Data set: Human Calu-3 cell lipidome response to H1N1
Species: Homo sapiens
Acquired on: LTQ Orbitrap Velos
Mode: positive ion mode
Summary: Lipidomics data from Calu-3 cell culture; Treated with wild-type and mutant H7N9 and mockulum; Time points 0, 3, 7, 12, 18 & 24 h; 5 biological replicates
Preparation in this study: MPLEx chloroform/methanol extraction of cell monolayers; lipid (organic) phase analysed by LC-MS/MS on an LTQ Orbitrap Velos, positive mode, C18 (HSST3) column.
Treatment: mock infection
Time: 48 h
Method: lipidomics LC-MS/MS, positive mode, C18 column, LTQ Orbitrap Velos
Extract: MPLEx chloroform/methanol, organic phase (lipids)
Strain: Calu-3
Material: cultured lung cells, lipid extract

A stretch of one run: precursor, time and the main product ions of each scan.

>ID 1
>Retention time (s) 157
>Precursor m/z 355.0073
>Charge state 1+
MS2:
175.1214:6 / 247.0572:5 / 248.0687:7 / 249.0470:6 / 260.9380:100 / 267.0068:11 / 275.1618:6 / 280.2548:5
283.0705:8 / 294.0681:5 / 295.1124:8 / 296.1111:5 / 297.0827:9 / 309.0482:9 / 310.1367:10 / 311.0419:8
319.1597:17 / 323.2447:7 / 327.2899:5 / 336.0816:17 / 337.2105:100 / 338.2423:7
//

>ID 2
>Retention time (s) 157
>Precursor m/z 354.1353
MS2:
103.0740:7 / 114.0904:1 / 131.0321:37 / 227.1713:1 / 261.0178:2 / 279.2269:1 / 303.9048:16 / 312.9052:6
313.9013:2 / 321.9152:22 / 330.9155:100 / 331.9110:40 / 335.1548:1 / 340.9111:9 / 341.9059:3
//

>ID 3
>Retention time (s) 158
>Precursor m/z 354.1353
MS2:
131.0072:16 / 160.0470:6 / 198.1948:4 / 216.1124:5 / 242.1584:5 / 247.0285:40 / 265.1116:3 / 267.0692:5
279.2172:5 / 282.1498:5 / 292.1557:9 / 294.0753:4 / 308.1598:20 / 309.1287:4 / 310.2380:28 / 318.0025:6
322.1646:34 / 326.1882:9 / 335.1463:10 / 336.1765:100 / 337.0072:26 / 344.8351:6
//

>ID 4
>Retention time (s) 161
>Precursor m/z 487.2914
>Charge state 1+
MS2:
263.0431:1 / 319.1050:20 / 375.1671:100 / 431.2284:15
//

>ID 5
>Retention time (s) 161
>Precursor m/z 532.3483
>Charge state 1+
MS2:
319.1050:4 / 375.1674:100 / 431.2290:80 / 487.2905:29 / 532.3480:5
//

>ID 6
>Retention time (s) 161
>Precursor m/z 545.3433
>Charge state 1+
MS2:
283.1505:20 / 331.0838:22 / 351.2735:20 / 421.1791:24 / 443.0785:15 / 455.5223:21 / 469.3098:22 / 496.4000:40
499.7171:18 / 500.4124:23 / 501.2356:17 / 502.0901:44 / 504.4956:84 / 509.2872:31 / 510.3322:79 / 512.2006:47
526.5967:32 / 527.4334:98 / 528.1371:100 / 529.8714:34 / 536.1653:31 / 538.6011:30
//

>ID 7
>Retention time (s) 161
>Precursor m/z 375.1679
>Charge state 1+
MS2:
263.0433:100 / 319.1049:91 / 375.1669:22
//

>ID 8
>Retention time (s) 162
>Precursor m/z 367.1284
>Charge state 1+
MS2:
114.0570:3 / 159.9734:100 / 208.0211:18 / 232.0248:5 / 335.0624:18 / 349.1503:3
//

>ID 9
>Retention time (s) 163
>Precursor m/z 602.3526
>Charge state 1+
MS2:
227.1037:6 / 414.3390:18 / 415.3479:13 / 431.2461:8 / 487.2791:100 / 488.0296:6 / 504.1191:6 / 527.3447:5
544.3541:9 / 556.4246:7 / 557.3442:8 / 566.4384:12 / 567.3937:25 / 573.9588:8 / 576.4570:5 / 582.7764:7
583.4500:5 / 584.3841:55 / 585.2985:22 / 592.9514:10 / 596.8184:8 / 598.7385:5
//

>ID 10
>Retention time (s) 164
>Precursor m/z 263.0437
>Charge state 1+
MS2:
83.1014:4 / 107.0627:7 / 114.0884:5 / 130.1500:3 / 130.9893:3 / 161.0993:3 / 163.0812:3 / 169.2083:3
179.0847:3 / 181.0854:7 / 183.0565:4 / 193.0361:3 / 199.2072:7 / 202.0100:5 / 203.1666:9 / 206.7549:4
217.0591:21 / 219.0724:12 / 227.1217:7 / 233.2023:6 / 245.2021:100 / 246.0124:4
//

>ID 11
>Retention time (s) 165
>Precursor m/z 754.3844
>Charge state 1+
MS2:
268.1088:100 / 567.5588:6 / 585.2983:5 / 595.9962:8 / 639.1969:8 / 681.9128:5 / 690.5432:5 / 709.5851:8
710.5391:17 / 711.5262:8 / 715.7657:5 / 717.1694:13 / 718.7712:9 / 719.6080:7 / 727.1622:15 / 732.2592:9
736.2150:58 / 737.5153:44 / 740.2388:8 / 743.5514:6 / 746.7311:31 / 747.7256:6
//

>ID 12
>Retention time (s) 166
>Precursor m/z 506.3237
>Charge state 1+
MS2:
92.8580:3 / 98.8627:2 / 109.0371:3 / 114.0899:11 / 164.1344:3 / 239.2031:3 / 308.2835:3 / 320.1063:5
327.8069:3 / 375.1598:20 / 376.1701:71 / 377.1725:100 / 432.2302:24 / 433.2341:96 / 446.1172:3 / 478.3548:3
489.2969:26 / 492.8764:3
//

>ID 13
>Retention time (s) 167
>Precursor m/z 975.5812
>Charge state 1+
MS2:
319.1049:11 / 320.1088:10 / 321.1101:2 / 375.1672:90 / 376.1706:100 / 377.1730:36 / 393.0692:1 / 431.2281:28
432.2318:36 / 433.2347:17 / 487.2915:3 / 488.2959:6 / 489.2921:3 / 965.1760:1
//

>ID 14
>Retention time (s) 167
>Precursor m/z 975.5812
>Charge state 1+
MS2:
263.0309:6 / 264.0169:2 / 265.0146:1 / 319.0261:9 / 320.1184:10 / 321.1293:2 / 375.1362:50 / 376.1199:54
377.1445:18 / 431.2189:38 / 432.1859:45 / 433.2652:16 / 487.3170:62 / 488.2941:100 / 489.3224:57 / 939.8209:2
957.7880:2 / 961.6791:1
//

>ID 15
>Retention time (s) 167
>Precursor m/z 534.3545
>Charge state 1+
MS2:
114.0901:6 / 114.9218:2 / 179.9829:1 / 185.0535:2 / 248.9220:1 / 263.0334:3 / 277.1997:2 / 303.0483:2
319.1042:2 / 320.1070:5 / 321.1121:6 / 375.1674:17 / 376.1707:73 / 377.1732:100 / 432.2318:33 / 433.2349:81
437.1900:2 / 488.2954:3 / 489.2966:26 / 534.3558:3
//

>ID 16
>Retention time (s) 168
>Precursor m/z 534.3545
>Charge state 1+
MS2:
432.2259:8 / 433.3010:17 / 487.3692:1 / 488.3455:16 / 489.3144:100 / 490.3339:2 / 516.2004:1 / 517.3600:1
//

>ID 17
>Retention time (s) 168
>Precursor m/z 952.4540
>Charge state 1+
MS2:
431.2028:15 / 449.1842:10 / 465.1218:12 / 504.3867:17 / 699.5702:12 / 719.0624:13 / 734.8840:15 / 802.7592:11
821.1273:10 / 877.7753:12 / 896.4413:14 / 897.2952:15 / 907.7200:23 / 910.1780:9 / 916.0743:17 / 917.5188:27
920.4083:11 / 922.4906:17 / 924.3728:10 / 934.6260:100 / 935.5145:54 / 937.9972:15
//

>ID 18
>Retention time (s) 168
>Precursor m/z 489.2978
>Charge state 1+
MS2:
96.9037:2 / 109.0789:2 / 114.0896:5 / 263.0417:6 / 264.0454:14 / 265.0479:8 / 279.8287:2 / 319.1041:19
320.1082:61 / 321.1107:52 / 375.1595:11 / 376.1704:66 / 377.1728:100 / 383.4368:2 / 433.2361:3 / 442.0594:2
461.4442:3 / 468.1516:2 / 483.4516:3
//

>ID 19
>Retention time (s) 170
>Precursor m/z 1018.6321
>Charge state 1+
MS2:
403.2928:24 / 533.1353:12 / 571.2622:32 / 577.2554:12 / 601.3547:21 / 635.6884:13 / 714.8354:15 / 755.4865:13
866.6948:16 / 921.7737:16 / 929.4541:15 / 937.0410:12 / 961.2600:34 / 962.5485:24 / 963.3950:19 / 972.9851:21
981.5344:12 / 982.8893:14 / 1000.4017:95 / 1001.6166:100 / 1003.5881:18 / 1009.6699:36
//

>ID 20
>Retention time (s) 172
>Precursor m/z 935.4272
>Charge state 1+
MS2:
263.0779:2 / 319.0992:6 / 375.1071:37 / 393.0753:2 / 431.1733:39 / 449.1790:4 / 487.2143:100 / 488.1165:3
878.8303:1 / 879.6073:1 / 917.6874:3 / 918.4133:1
//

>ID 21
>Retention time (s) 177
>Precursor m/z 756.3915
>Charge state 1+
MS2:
380.2662:13 / 393.3980:18 / 457.7005:22 / 469.2323:14 / 496.2968:32 / 523.4578:13 / 661.3866:13 / 666.7343:31
681.7212:29 / 696.2065:27 / 710.5641:23 / 712.4816:18 / 721.2407:12 / 728.7423:20 / 733.9493:16 / 737.6331:74
738.5042:100 / 739.5232:46 / 743.6320:34 / 746.5842:13 / 749.8235:24 / 750.9545:25
//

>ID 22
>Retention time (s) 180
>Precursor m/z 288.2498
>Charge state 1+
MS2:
106.0849:100 / 178.0684:1 / 227.1973:36 / 270.2388:4 / 288.2495:29
//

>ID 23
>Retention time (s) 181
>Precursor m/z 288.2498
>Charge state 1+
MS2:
88.0524:13 / 106.0418:100 / 227.1770:37 / 270.1829:15
//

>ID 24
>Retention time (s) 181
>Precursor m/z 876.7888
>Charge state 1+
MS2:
95.0844:14 / 97.1000:7 / 109.0997:11 / 111.1155:4 / 121.0996:6 / 123.1153:6 / 135.1149:7 / 137.1310:2
149.1305:3 / 151.1456:2 / 165.1615:2 / 184.0702:2 / 239.2333:6 / 247.2380:5 / 265.2490:18 / 313.2697:2
339.2844:3 / 549.4799:2 / 575.4985:4 / 577.5107:100 / 603.5258:46 / 605.5431:4
//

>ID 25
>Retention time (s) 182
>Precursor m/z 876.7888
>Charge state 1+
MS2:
549.4040:3 / 575.5001:3 / 576.5275:2 / 577.5227:100 / 578.6165:1 / 579.5452:4 / 603.5545:37 / 604.3229:1
605.6531:4 / 631.5509:2 / 691.5400:2 / 859.7977:19
//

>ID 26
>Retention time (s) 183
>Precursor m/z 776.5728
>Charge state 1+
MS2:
184.1845:70 / 267.2218:20 / 310.2562:19 / 332.0291:20 / 349.1889:28 / 385.3412:14 / 392.4517:30 / 565.3820:23
591.6896:18 / 606.5088:17 / 635.6027:33 / 643.3806:17 / 645.1530:20 / 698.7843:15 / 718.6572:35 / 731.9255:24
741.5773:33 / 744.8835:23 / 755.1566:24 / 758.5017:100 / 759.6984:19 / 767.8158:31
//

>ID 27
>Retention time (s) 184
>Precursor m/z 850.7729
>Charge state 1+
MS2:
523.4510:4 / 549.5016:10 / 550.6044:3 / 551.5236:58 / 552.6549:1 / 577.5394:100 / 578.7238:4 / 579.7059:5
604.8087:2 / 605.6655:6 / 665.4503:3 / 667.4575:2 / 832.6611:3 / 833.7501:13
//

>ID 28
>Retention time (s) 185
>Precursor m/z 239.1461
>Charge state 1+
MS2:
107.0692:1 / 109.0998:1 / 123.0424:2 / 133.0842:100 / 151.0944:8 / 177.1096:11 / 179.0677:12 / 195.1199:8
196.0940:3 / 221.0676:2 / 221.1503:2 / 239.1459:20
//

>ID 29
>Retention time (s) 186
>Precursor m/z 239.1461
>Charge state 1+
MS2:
89.0199:15 / 133.0102:100 / 151.0181:10 / 177.0218:41 / 179.0236:7 / 195.1167:11 / 203.1024:1 / 221.0732:17
//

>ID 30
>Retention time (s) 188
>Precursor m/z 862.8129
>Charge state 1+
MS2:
493.5469:15 / 563.5745:100 / 577.4681:24 / 581.9154:16 / 595.1389:14 / 623.4919:23 / 677.6864:34 / 707.7314:21
720.6260:18 / 762.7148:15 / 775.6354:82 / 776.7471:24 / 788.6423:24 / 802.6266:37 / 822.7662:14 / 826.5664:18
827.5143:17 / 830.6199:23 / 833.7856:18 / 844.5190:69 / 845.4910:41 / 846.2301:18
//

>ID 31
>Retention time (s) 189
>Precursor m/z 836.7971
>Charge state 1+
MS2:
473.1526:8 / 627.7744:8 / 649.6052:14 / 651.4907:20 / 653.5859:10 / 673.0273:18 / 738.4955:15 / 748.5972:11
749.5979:82 / 754.4708:34 / 755.2819:13 / 769.3497:8 / 770.4709:8 / 777.5804:100 / 778.6584:12 / 780.5535:8
800.8048:12 / 806.2644:14 / 817.9132:14 / 818.5280:41 / 819.6177:9 / 821.5333:16
//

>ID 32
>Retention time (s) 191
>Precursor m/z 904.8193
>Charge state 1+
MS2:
577.1149:14 / 676.1326:14 / 736.9645:19 / 740.3547:16 / 741.1200:100 / 748.4901:19 / 757.1135:18 / 774.3907:14
817.5518:100 / 818.6012:15 / 822.8678:82 / 844.7333:30 / 845.9176:23 / 848.0042:35 / 855.6975:19 / 864.1836:13
866.0591:20 / 868.3329:43 / 872.9073:14 / 873.6344:15 / 878.0477:16 / 887.1163:35
//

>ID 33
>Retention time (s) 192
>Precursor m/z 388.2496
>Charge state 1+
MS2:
104.9908:9 / 105.9948:2 / 106.8936:2 / 111.0299:2 / 128.9518:22 / 131.0682:2 / 133.0841:100 / 134.0167:3
134.1201:2 / 160.0323:3 / 166.8922:2 / 175.8793:2 / 177.1097:24 / 186.9914:3 / 195.0961:2 / 202.9660:2
256.1208:4 / 268.2072:2 / 283.1719:3 / 327.1964:3 / 330.0214:8 / 371.2225:9
//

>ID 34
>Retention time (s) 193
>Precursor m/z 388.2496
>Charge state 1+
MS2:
104.9961:1 / 222.2573:1 / 224.9972:14 / 226.9669:4 / 240.0326:2 / 240.9679:10 / 251.0090:1 / 252.0258:5
255.0984:1 / 268.9838:100 / 270.0705:2 / 290.6924:1 / 305.9447:15 / 306.9961:7 / 315.3427:1 / 320.1538:4
331.1980:2 / 357.2112:4 / 371.1909:2 / 375.1608:9
//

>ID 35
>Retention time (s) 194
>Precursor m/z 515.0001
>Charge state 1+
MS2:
104.9911:35 / 186.9929:100 / 268.9948:50
//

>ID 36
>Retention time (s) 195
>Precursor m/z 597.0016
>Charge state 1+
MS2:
104.9910:34 / 106.8953:1 / 114.0105:1 / 186.9927:99 / 226.9850:2 / 268.9946:100 / 350.8809:1 / 506.4648:1
//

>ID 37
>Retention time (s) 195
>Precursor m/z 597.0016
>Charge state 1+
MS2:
269.0714:1 / 433.0208:54 / 513.0851:1 / 515.0143:100 / 539.0066:4 / 552.4468:2 / 553.0757:15
//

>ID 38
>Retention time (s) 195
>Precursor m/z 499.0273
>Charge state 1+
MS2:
93.0503:1 / 104.9910:88 / 128.9519:6 / 171.0193:20 / 186.9927:100 / 216.1853:1 / 230.2654:1 / 253.0218:6
268.9941:12 / 333.1716:1 / 491.4105:1
//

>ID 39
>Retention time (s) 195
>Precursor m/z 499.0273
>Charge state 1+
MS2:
252.9733:1 / 268.9776:5 / 334.9934:12 / 350.9718:13 / 417.0191:100 / 433.0329:6 / 455.1090:3
//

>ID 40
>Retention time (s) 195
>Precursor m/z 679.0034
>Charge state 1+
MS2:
432.9910:3 / 513.6120:1 / 515.0106:100 / 530.9984:3 / 597.0515:23 / 619.2213:3 / 621.1592:8 / 635.1361:26
640.4821:1 / 641.1064:4 / 649.8871:1 / 656.7060:6 / 660.5111:1 / 661.5638:2
//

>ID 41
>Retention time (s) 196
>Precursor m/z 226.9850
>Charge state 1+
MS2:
97.0465:2 / 104.9911:17 / 106.8926:3 / 109.0376:2 / 109.0998:5 / 118.8733:2 / 121.0995:3 / 123.0805:2
128.9516:6 / 130.1304:3 / 144.9829:100 / 146.9218:2 / 167.1513:4 / 170.1953:2 / 171.8740:2 / 186.9097:11
194.1126:6 / 195.0600:9 / 195.0969:10 / 195.1162:5 / 209.1118:9 / 209.1925:2
//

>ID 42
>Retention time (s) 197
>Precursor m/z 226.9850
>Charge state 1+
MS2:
63.0444:11 / 113.0476:1 / 144.9179:100 / 149.1100:1 / 152.0895:2 / 163.1265:2 / 167.1512:3 / 168.0328:1
169.1284:5 / 173.1701:2 / 189.9976:1 / 191.1456:6 / 194.1199:2 / 195.0787:19 / 207.0676:2 / 209.1283:46
210.2510:1 / 211.0298:1
//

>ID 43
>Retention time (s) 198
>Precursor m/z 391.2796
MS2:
113.0087:29 / 148.9390:89 / 166.9443:16 / 226.9398:6 / 261.0344:25 / 279.0806:100 / 308.9786:5 / 332.8952:2
346.9308:7 / 373.3073:2 / 374.2079:1
//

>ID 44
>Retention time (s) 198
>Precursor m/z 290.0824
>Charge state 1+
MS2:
92.8717:2 / 119.0822:2 / 128.9517:34 / 144.9254:25 / 158.0418:3 / 164.9178:3 / 173.0831:2 / 181.0202:2
186.0057:2 / 201.1087:12 / 254.2784:2 / 256.8326:2 / 290.0818:100
//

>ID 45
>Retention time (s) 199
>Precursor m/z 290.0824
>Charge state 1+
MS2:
128.9547:7 / 133.0707:5 / 165.0511:11 / 170.0217:9 / 189.1132:6 / 204.9805:11 / 208.0936:18 / 208.8329:6
221.0001:5 / 226.9176:21 / 228.2571:6 / 230.2216:19 / 231.1416:11 / 241.1074:32 / 244.1001:13 / 246.9910:10
248.8692:10 / 255.0726:100 / 257.0468:6 / 258.1669:27 / 272.1217:18 / 273.1827:69
//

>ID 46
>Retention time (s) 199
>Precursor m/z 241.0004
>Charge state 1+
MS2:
95.0843:33 / 99.0865:14 / 104.9911:100 / 109.0999:41 / 123.1155:28 / 149.1299:18 / 181.0240:15 / 205.1913:27
209.0752:49 / 212.9659:18 / 223.2020:18 / 241.0020:26
//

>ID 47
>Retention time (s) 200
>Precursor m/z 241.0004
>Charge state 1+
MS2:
77.0601:7 / 95.0515:4 / 112.9468:3 / 127.0990:3 / 134.1299:4 / 143.1348:4 / 147.0552:4 / 159.0560:21
161.1104:3 / 173.2241:3 / 179.0836:5 / 181.1078:15 / 193.1498:4 / 195.0676:8 / 196.1054:5 / 197.1855:4
198.0579:6 / 205.1533:23 / 209.1564:7 / 223.1157:100 / 224.1068:4 / 227.1304:4
//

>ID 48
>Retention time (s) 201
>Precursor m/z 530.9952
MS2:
267.2684:22 / 375.1939:19 / 378.0034:19 / 392.8614:20 / 400.2046:26 / 411.0089:37 / 421.0385:20 / 430.4724:20
439.0988:19 / 446.1176:100 / 446.9768:64 / 448.9216:55 / 450.0458:30 / 466.7088:43 / 470.3580:25 / 486.8993:27
487.9713:67 / 499.0570:48 / 500.1018:78 / 512.8294:87 / 521.1673:29 / 525.6235:22
//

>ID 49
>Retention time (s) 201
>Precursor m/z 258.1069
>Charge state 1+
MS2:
104.1057:100 / 109.0137:1 / 112.1416:1 / 124.9983:5 / 128.0021:1 / 128.9518:37 / 139.1254:1 / 144.9246:2
184.0704:10 / 202.8362:1 / 216.8404:1 / 240.1145:1 / 258.1069:38
//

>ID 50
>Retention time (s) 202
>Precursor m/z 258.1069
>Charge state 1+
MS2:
101.1190:3 / 104.1004:100 / 126.0807:4 / 134.0793:2 / 147.0168:2 / 153.0432:1 / 167.1370:2 / 185.1757:9
196.2346:3 / 197.0248:3 / 198.0518:4 / 211.1651:2 / 212.1913:1 / 213.1916:7 / 214.0557:5 / 215.1198:1
217.2056:3 / 223.2726:7 / 226.1537:2 / 227.1074:1 / 240.1959:13 / 241.1790:19
//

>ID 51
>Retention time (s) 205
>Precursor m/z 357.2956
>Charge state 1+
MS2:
91.8764:4 / 115.0375:100 / 128.9516:16 / 133.0470:7 / 144.9254:5 / 164.9190:4 / 198.9559:5 / 263.7387:4
286.0052:6 / 287.0027:22 / 340.6570:4 / 355.7039:3
//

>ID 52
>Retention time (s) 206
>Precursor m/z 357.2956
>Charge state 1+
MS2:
87.1042:1 / 113.0889:8 / 115.0060:34 / 132.9995:18 / 227.1311:13 / 239.0101:2 / 245.1279:100 / 256.9452:1
296.1263:1 / 313.0373:2 / 325.1129:2 / 339.1407:5 / 340.0260:9 / 341.1474:3
//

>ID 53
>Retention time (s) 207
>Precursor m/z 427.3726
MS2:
97.0264:2 / 101.0585:43 / 111.0426:100 / 128.9522:4 / 129.0529:78 / 136.0599:80 / 147.0630:9 / 185.1157:3
197.8161:2 / 200.9284:2 / 269.2072:15 / 291.9215:2 / 298.0487:4 / 318.1076:2 / 348.0654:15 / 406.4583:2
//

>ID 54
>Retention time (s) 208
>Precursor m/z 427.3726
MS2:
111.0517:3 / 128.9505:13 / 136.0665:4 / 141.1341:2 / 251.2101:2 / 269.1602:100 / 287.1431:27 / 297.9718:6
315.2289:2 / 348.0095:1 / 409.0653:5 / 410.1232:3
//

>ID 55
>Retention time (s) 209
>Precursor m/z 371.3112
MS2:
101.0584:52 / 110.0199:4 / 111.0426:100 / 116.9663:5 / 120.9641:6 / 128.9517:5 / 129.0529:87 / 129.9015:3
136.0599:26 / 147.0632:15 / 149.0424:5 / 164.9257:4 / 195.0333:20 / 260.1180:3 / 266.9950:10 / 285.0056:63
317.0123:4 / 329.0777:5 / 337.7126:3 / 340.7688:3 / 347.8473:5 / 355.0661:20
//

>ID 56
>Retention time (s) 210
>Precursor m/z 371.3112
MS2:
111.0723:3 / 128.9374:21 / 147.0009:18 / 241.0739:24 / 257.9860:1 / 259.1020:81 / 353.2042:4 / 354.9882:100
356.1025:2
//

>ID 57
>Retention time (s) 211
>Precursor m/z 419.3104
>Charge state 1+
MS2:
125.9720:2 / 127.0637:54 / 148.9507:12 / 167.2017:2 / 219.0988:2 / 273.1352:2 / 275.0539:100 / 293.1131:39
328.7889:4 / 339.2631:3 / 346.8144:4 / 356.0115:2 / 357.0607:3 / 357.8797:2 / 359.6863:3 / 373.7173:5
374.9397:3 / 383.2412:2 / 388.0879:2 / 400.8716:15 / 402.0536:16 / 402.8329:2
//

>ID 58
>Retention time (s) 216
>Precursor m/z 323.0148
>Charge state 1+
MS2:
58.0858:2 / 97.1235:9 / 109.1060:7 / 126.1221:6 / 142.9161:6 / 191.1635:9 / 199.0390:4 / 203.0455:5
208.8480:22 / 210.9077:60 / 211.9411:3 / 212.9067:10 / 225.0553:4 / 229.0670:9 / 239.1900:3 / 259.0593:13
279.1311:10 / 280.1459:9 / 280.9232:9 / 287.2466:5 / 295.1427:6 / 305.0605:100
//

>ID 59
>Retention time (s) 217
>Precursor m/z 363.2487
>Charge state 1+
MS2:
99.0307:27 / 149.0326:11 / 177.0789:2 / 210.0564:2 / 223.0133:1 / 239.7831:2 / 244.2754:2 / 247.0477:100
251.7803:1 / 265.0930:23 / 274.1319:2 / 281.1144:2 / 287.1470:2 / 303.0668:6 / 305.0437:2 / 317.3650:2
319.2188:1 / 320.9561:2 / 331.0841:2 / 345.0836:25 / 346.0835:11 / 363.2469:4
//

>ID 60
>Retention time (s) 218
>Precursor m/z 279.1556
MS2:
95.0732:2 / 99.0221:2 / 145.1570:1 / 148.9521:20 / 165.1745:3 / 167.0671:16 / 181.1668:3 / 197.0176:2
201.0564:3 / 205.0030:100 / 219.0555:3 / 221.1263:3 / 233.2804:2 / 235.1770:1 / 236.1503:3 / 237.1308:5
238.9725:2 / 243.1817:8 / 247.0749:7 / 251.1024:3 / 252.0338:2 / 261.1842:30
//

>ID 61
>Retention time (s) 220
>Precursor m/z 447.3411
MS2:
99.0505:13 / 141.0487:21 / 148.9748:10 / 203.0086:9 / 206.9686:13 / 243.2762:6 / 288.2852:15 / 289.1236:56
307.2370:29 / 316.0033:6 / 317.0909:7 / 326.1014:7 / 332.0791:9 / 387.0271:8 / 389.3497:12 / 402.9522:15
412.2231:9 / 422.1617:8 / 429.1913:42 / 430.3000:100 / 431.1630:57 / 439.3337:14
//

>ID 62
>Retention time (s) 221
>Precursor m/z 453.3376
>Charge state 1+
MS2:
114.0900:1 / 209.1617:4 / 210.1458:1 / 226.1881:1 / 227.1718:1 / 228.1564:2 / 322.2444:11 / 336.2232:1
339.2715:1 / 340.2551:3 / 435.3268:64 / 453.3373:100
//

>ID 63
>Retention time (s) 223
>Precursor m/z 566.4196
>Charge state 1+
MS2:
114.0898:2 / 133.0841:1 / 209.1618:4 / 228.1563:2 / 322.2446:6 / 339.2703:1 / 340.2549:1 / 341.2387:2
434.3418:1 / 435.3268:10 / 453.3376:4 / 530.4002:1 / 548.4094:56 / 566.4191:100
//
